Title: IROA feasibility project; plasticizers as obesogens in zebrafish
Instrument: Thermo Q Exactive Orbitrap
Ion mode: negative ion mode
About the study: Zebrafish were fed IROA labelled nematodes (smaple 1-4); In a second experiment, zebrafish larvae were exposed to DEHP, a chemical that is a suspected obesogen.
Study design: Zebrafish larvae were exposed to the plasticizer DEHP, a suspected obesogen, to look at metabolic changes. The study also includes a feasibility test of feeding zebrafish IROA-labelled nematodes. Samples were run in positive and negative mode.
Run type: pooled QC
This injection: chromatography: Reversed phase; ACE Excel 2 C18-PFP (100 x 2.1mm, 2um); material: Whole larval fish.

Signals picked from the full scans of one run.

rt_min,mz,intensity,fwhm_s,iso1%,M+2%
0.68,279.082,8.9e4,2,-,-
0.68,104.954,8.2e4,1,-,-
0.68,204.969,7.7e4,1,-,-
0.68,156.968,6.7e4,1,-,-
0.68,148.974,6.6e4,1,-,-
0.68,210.063,6.6e4,1,-,-
0.68,161.998,6.3e4,1,-,-
0.68,389.014,5.5e4,1,-,-
0.68,176.021,4.4e4,1,-,-
0.68,144.941,4.4e4,1,-,-
0.68,179.980,4.1e4,1,-,-
0.68,182.986,4.0e4,1,-,-
0.68,318.950,3.7e4,1,-,-
0.68,404.986,3.6e4,1,-,-
0.68,198.972,3.4e4,1,-,-
0.68,216.940,3.0e4,1,-,-
0.68,248.061,2.4e4,1,-,-
0.68,247.020,1.8e4,1,-,-
0.68,216.931,1.1e5,1,-,-
0.68,222.966,1.1e5,1,-,-
0.68,172.949,1.1e5,1,-,-
0.68,146.020,1.0e5,1,-,-
0.68,166.833,1.0e5,1,-,-
0.68,246.953,9.3e4,1,-,-
0.68,196.047,8.9e4,1,-,-
0.68,161.842,8.4e4,1,-,-
0.68,228.912,8.1e4,1,-,-
0.68,232.975,7.8e4,1,-,-
0.68,170.953,7.0e4,1,-,-
0.68,138.978,6.8e4,1,-,-
0.68,259.816,6.5e4,1,-,-
0.68,248.959,6.3e4,1,-,-
0.68,213.934,6.3e4,1,-,-
0.68,232.905,6.0e4,1,-,-
0.68,236.924,5.7e4,1,-,-
0.68,222.946,4.4e4,1,-,-
0.68,321.067,3.6e4,1,-,-
0.68,196.967,3.6e4,1,-,-
0.68,135.980,3.5e4,1,-,-
0.68,114.978,3.5e4,2,-,-
0.68,198.043,3.4e4,1,-,-
0.68,234.982,2.8e4,1,-,-
0.68,231.974,1.5e4,1,-,-
0.69,77.950,1.3e5,1,-,-
0.69,119.935,1.2e5,1,-,-
0.69,129.972,1.1e5,1,-,-
0.69,180.963,1.1e5,1,-,-
0.69,117.938,1.1e5,1,-,-
0.69,194.940,9.9e4,1,-,-
0.69,170.847,9.2e4,3,-,-
0.69,168.850,8.7e4,3,-,-
0.69,172.957,8.2e4,1,-,-
0.69,192.964,6.9e4,1,-,-
0.69,196.937,6.9e4,1,-,-
0.69,150.887,6.8e4,1,-,-
0.69,89.075,6.2e4,1,-,-
0.69,226.976,6.1e4,1,-,-
0.69,172.843,5.8e4,2,-,-
0.69,144.953,5.8e4,1,-,-
0.69,208.900,5.7e4,1,-,-
0.69,178.884,5.2e4,1,-,-
0.69,138.907,4.9e4,1,-,-
0.69,323.072,4.7e4,1,-,-
0.69,174.839,4.5e4,1,-,-
0.69,186.926,4.2e4,1,-,-
0.69,188.924,3.9e4,1,-,-
0.69,210.913,3.7e4,1,-,-
0.69,178.895,3.5e4,1,-,-
0.69,121.932,3.3e4,1,-,-
0.69,177.965,3.3e4,1,-,-
0.69,285.026,3.2e4,1,-,-
0.69,164.918,2.8e4,1,-,-
0.69,211.985,2.7e4,1,-,-
0.69,269.053,2.6e4,1,-,-
0.69,141.989,1.8e4,1,-,-
0.69,180.023,1.0e5,1,-,-
0.69,138.945,9.9e4,1,-,-
0.69,215.089,7.7e4,1,-,-
0.69,244.877,7.5e4,1,-,-
0.69,138.954,6.4e4,1,-,-
0.69,203.799,5.8e4,3,-,-
0.69,246.873,5.4e4,1,-,-
0.69,188.931,5.1e4,1,-,-
0.69,152.884,4.0e4,1,-,-
0.69,140.942,3.7e4,1,-,-
0.69,182.021,3.7e4,1,-,-
0.69,316.015,3.6e4,1,-,-
0.69,204.054,3.5e4,1,-,-
0.69,317.064,3.1e4,2,-,-
0.69,198.880,2.7e4,1,-,-
0.69,217.086,2.6e4,1,-,-
0.69,218.006,2.4e4,1,-,-
0.69,98.955,2.4e4,2,-,-
0.69,140.952,2.3e4,1,-,-
0.69,257.074,2.2e4,1,-,-
0.69,237.981,2.1e4,1,-,-
0.69,226.068,1.9e4,1,-,-
0.69,192.973,1.8e4,1,-,-
0.69,331.988,1.7e4,1,-,-
0.69,167.989,1.3e5,1,-,-
0.69,148.954,1.2e5,2,-,-
0.69,228.034,8.8e4,2,-,-
0.69,96.922,6.3e4,3,-,-
0.69,243.042,4.7e4,2,-,-
0.69,174.828,4.5e4,2,-,-
0.69,108.902,3.8e4,2,-,-
0.69,206.912,3.5e4,1,-,-
0.69,164.991,3.3e4,1,-,-
0.69,260.999,3.1e4,1,-,-
0.69,234.042,3.1e4,1,-,-
0.69,190.052,2.9e4,1,-,-
0.69,154.918,2.9e4,1,-,-
0.69,245.057,2.6e4,1,-,-
0.69,311.055,2.6e4,1,-,-
0.69,218.048,2.5e4,1,-,-
0.69,275.088,1.7e4,1,-,-
0.69,223.951,1.6e4,1,-,-
0.70,181.966,1.2e5,2,-,-
0.70,138.038,1.2e5,1,-,-
0.70,170.834,1.1e5,3,-,-
0.70,176.012,9.0e4,2,-,-
0.70,168.836,7.3e4,3,-,-
0.70,172.831,6.8e4,3,-,-
0.70,263.099,6.8e4,2,-,-
0.70,158.920,6.5e4,3,-,-
0.70,214.003,4.6e4,3,-,-
0.70,353.094,4.0e4,2,-,-
0.70,292.939,3.7e4,2,-,-
0.70,228.077,3.3e4,2,-,-
0.70,269.081,2.8e4,1,-,-
0.70,266.991,2.3e4,1,-,-
0.70,127.999,1.8e4,2,-,-
0.70,402.928,1.6e4,1,-,-
0.70,267.084,1.0e5,2,-,-
0.70,310.982,5.9e4,2,-,-
0.70,97.004,5.8e4,1,-,-
0.70,235.985,5.4e4,3,-,-
0.70,321.103,3.2e4,1,-,-
0.70,132.954,2.7e4,1,-,-
0.70,263.053,2.3e4,1,-,-
0.70,189.989,1.2e5,3,-,-
0.70,103.003,7.2e4,4,-,-
0.70,148.864,6.5e4,3,-,-
0.70,231.956,6.0e4,2,-,-
0.70,114.020,5.0e4,15,-,-
0.70,79.956,3.6e4,2,-,-
0.70,247.054,2.3e4,2,-,-
0.70,294.936,2.2e4,1,-,-
0.70,249.022,2.1e4,1,-,-
0.70,164.000,2.0e4,1,-,-
0.70,142.949,1.8e4,1,-,-
0.71,130.014,5.7e4,4,-,-
0.71,115.004,5.4e4,2,-,-
0.71,132.922,4.1e4,2,-,-
0.71,191.986,4.1e4,3,-,-
0.71,183.963,3.7e4,2,-,-
0.71,98.966,3.4e4,3,-,-
0.71,285.055,2.6e4,2,-,-
0.71,178.878,2.4e4,2,-,-
0.71,310.967,1.1e5,2,-,-
0.71,87.008,6.0e4,3,-,-
0.71,100.988,5.5e4,3,-,-
0.71,88.040,5.2e4,2,-,-
0.71,346.943,4.9e4,2,-,-
0.71,350.114,4.6e4,1,-,-
0.71,322.971,3.8e4,1,-,-
0.71,244.007,3.7e4,3,-,-
0.71,184.899,3.5e4,3,-,-
0.71,112.004,3.0e4,2,-,-
0.71,180.876,2.7e4,2,-,-
0.71,261.076,2.7e4,2,-,-
0.71,129.019,2.4e4,1,-,-
0.71,196.036,2.0e4,1,-,-
0.71,211.972,1.8e4,2,-,-
0.71,186.915,1.8e4,2,-,-
0.71,85.029,1.7e4,1,-,-
0.72,339.991,8.2e4,2,-,-
0.72,89.075,6.6e4,1,-,-
0.72,116.025,3.2e4,1,-,-
0.72,134.943,2.9e4,3,-,-
0.72,389.089,2.7e4,1,-,-
0.72,315.095,1.2e5,2,17,-
0.72,348.015,1.1e5,2,8,-
0.72,294.994,8.8e4,1,-,-
0.72,210.973,6.8e4,1,-,-
0.72,304.025,5.6e4,2,-,-
0.72,170.974,4.5e4,5,-,-
0.72,168.949,3.9e4,3,-,-
0.72,166.933,3.3e4,3,-,-
0.72,134.865,3.3e4,4,-,-
0.72,205.953,3.2e4,3,-,-
0.72,308.912,3.0e4,2,-,-
0.72,74.024,2.6e4,3,-,-
0.72,348.940,2.5e4,1,-,-
0.72,209.976,2.2e4,1,-,-
0.72,231.978,1.2e5,2,-,-
0.72,283.058,8.0e4,3,-,-
0.72,214.977,7.9e4,2,-,-
0.72,258.971,7.8e4,2,28,77
0.72,178.834,7.6e4,3,-,-
